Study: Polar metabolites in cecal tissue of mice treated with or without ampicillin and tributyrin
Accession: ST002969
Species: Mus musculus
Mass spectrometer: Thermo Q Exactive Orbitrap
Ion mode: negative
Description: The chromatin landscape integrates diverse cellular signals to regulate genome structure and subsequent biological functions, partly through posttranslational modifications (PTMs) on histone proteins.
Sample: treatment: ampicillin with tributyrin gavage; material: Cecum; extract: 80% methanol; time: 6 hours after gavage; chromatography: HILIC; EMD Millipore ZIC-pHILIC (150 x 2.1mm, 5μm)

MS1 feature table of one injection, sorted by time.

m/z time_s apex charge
483.315 127 2.7e5 -
735.481 127 2.6e5 -
444.316 127 2.6e5 1
714.455 127 2.5e5 -
795.628 127 2.2e5 -
715.456 127 2.2e5 -
476.342 127 2.2e5 -
713.270 127 2.1e5 -
591.262 127 2.0e5 -
505.299 127 1.9e5 -
460.310 127 1.8e5 -
495.278 127 1.8e5 -
511.347 127 1.7e5 -
525.326 127 1.5e5 -
511.273 127 1.3e5 -
446.151 127 1.2e5 -
357.301 129 3.4e5 -
309.280 129 3.1e5 -
389.291 129 2.7e5 -
281.122 129 2.2e5 -
166.054 129 1.7e5 -
205.160 129 1.7e5 -
401.291 129 1.6e5 -
157.123 129 1.5e5 -
117.929 129 1.4e5 -
339.327 129 1.1e5 -
434.237 129 1.1e5 -
71.014 129 9.3e4 -
336.327 129 6.9e4 -
532.269 129 3.6e5 -
580.269 129 3.5e5 -
685.541 129 3.4e5 1
754.539 129 3.3e5 -
547.313 129 2.9e5 -
677.455 129 2.9e5 -
557.458 129 2.8e5 -
554.253 129 2.8e5 -
669.605 129 2.4e5 -
499.364 129 2.4e5 -
581.369 129 1.7e5 -
367.243 131 2.9e5 -
393.241 131 2.2e5 -
371.280 131 2.1e5 -
373.296 131 1.8e5 -
341.179 131 1.8e5 -
354.247 131 1.7e5 -
249.153 131 1.7e5 -
348.247 131 1.6e5 -
171.103 131 1.5e5 -
327.163 131 1.5e5 -
61.008 131 1.3e5 -
241.056 131 1.2e5 -
67.176 131 1.2e5 -
297.280 131 1.0e5 -
616.400 131 3.6e5 1
542.289 131 3.4e5 -
679.470 131 3.4e5 -
447.296 131 3.4e5 -
780.554 131 3.3e5 -
656.500 131 3.1e5 -
657.508 131 3.1e5 -
499.310 131 3.1e5 -
627.154 131 2.9e5 -
554.289 131 2.7e5 -
520.305 131 2.7e5 -
633.510 131 2.6e5 -
560.335 131 2.6e5 -
710.473 131 2.5e5 2
485.180 131 2.4e5 -
654.486 131 2.3e5 -
502.295 131 2.2e5 -
457.317 131 1.8e5 -
471.333 131 1.2e5 -
223.028 132 3.3e5 -
431.338 132 3.0e5 -
413.197 132 2.4e5 -
297.047 132 1.4e5 -
239.129 132 1.2e5 -
325.238 132 1.1e5 -
712.529 133 3.0e5 -
808.550 133 2.5e5 -
588.367 133 2.1e5 -
603.391 133 1.7e5 -
170.021 134 3.7e5 -
132.057 134 2.5e5 -
267.233 134 2.2e5 -
378.284 134 2.2e5 -
249.186 134 1.7e5 -
270.252 134 1.5e5 -
255.098 134 1.3e5 -
211.134 134 1.1e5 -
418.289 134 9.4e4 -
838.597 134 3.0e5 1
714.543 134 2.8e5 -
599.526 134 2.8e5 -
841.543 134 2.5e5 -
627.556 134 2.4e5 -
836.582 134 2.0e5 -
251.201 136 2.2e5 -
431.184 136 1.4e5 -
286.185 136 7.8e4 -
279.124 136 7.4e4 -
239.202 136 7.3e4 -
122.025 136 6.9e4 -
734.477 136 2.8e5 -
729.527 136 2.8e5 -
858.620 136 1.7e5 -
670.482 136 1.5e5 -
780.519 136 1.4e5 -
815.600 136 1.4e5 -
293.212 138 2.6e5 1
242.221 138 1.0e5 -
235.170 138 9.2e4 -
233.154 138 8.6e4 -
114.936 138 8.4e4 -
688.492 138 3.3e5 -
786.566 138 3.3e5 -
686.514 138 2.9e5 -
730.538 138 2.5e5 -
698.487 138 2.5e5 -
837.586 138 1.1e5 -
269.139 139 2.8e5 -
72.991 139 2.8e5 -
241.039 139 7.8e4 -
232.171 139 5.3e4 -
233.432 139 4.8e4 -
840.539 140 3.7e5 -
857.608 140 3.7e5 -
790.597 140 3.1e5 1
849.606 140 1.9e5 -
799.533 140 1.4e5 -
686.477 140 1.1e5 -
241.181 141 3.3e5 1
243.196 141 1.2e5 -
294.179 141 1.1e5 -
221.155 141 1.1e5 -
211.046 141 9.0e4 -
299.201 141 4.9e4 -
137.083 141 4.4e4 -
220.084 141 3.6e4 -
816.576 141 3.8e5 1
503.265 141 2.3e5 -
511.305 141 2.2e5 -
622.404 141 1.8e5 -
479.265 141 8.4e4 -
257.176 143 1.2e5 -
213.186 143 1.1e5 -
99.045 143 9.6e4 -
93.009 143 4.7e4 -
531.273 143 2.0e5 1
762.565 143 1.3e5 -
621.438 143 1.2e5 -
584.326 143 9.7e4 -
197.155 145 2.0e5 -
59.014 145 1.4e5 -
226.181 145 7.7e4 -
258.153 145 4.5e4 -
471.332 145 2.0e5 -
758.569 145 1.4e5 -
669.451 145 1.0e5 1
457.281 145 6.9e4 -
623.410 145 6.3e4 -
552.300 145 6.2e4 -
607.421 145 5.7e4 -
65.014 147 3.1e5 -
185.155 147 3.1e5 1
91.030 147 2.2e5 -
195.139 147 1.6e5 1
66.010 147 9.0e4 -
237.150 147 8.0e4 -
113.061 147 6.7e4 -
175.062 147 3.9e4 -
279.197 147 3.6e4 -
793.542 147 3.7e5 1
871.572 147 2.6e5 1
867.542 147 1.7e5 -
674.484 147 1.3e5 -
529.257 147 9.2e4 -
823.580 147 8.5e4 -
442.190 147 8.4e4 -
481.257 147 8.0e4 -
823.533 147 7.5e4 -
646.453 147 4.7e4 -
215.165 148 2.8e5 1
110.036 148 2.6e5 -
65.998 148 2.5e5 -
68.014 148 2.5e5 -
92.026 148 2.1e5 -
145.052 148 2.1e5 -
69.009 148 1.2e5 -
118.041 148 1.1e5 -
136.052 148 1.0e5 -
244.137 148 8.3e4 -
93.009 148 7.4e4 -
272.231 148 6.7e4 -
131.036 148 6.6e4 -
249.149 148 6.5e4 -
108.057 148 6.2e4 -
146.072 148 5.6e4 -
84.028 148 5.1e4 -
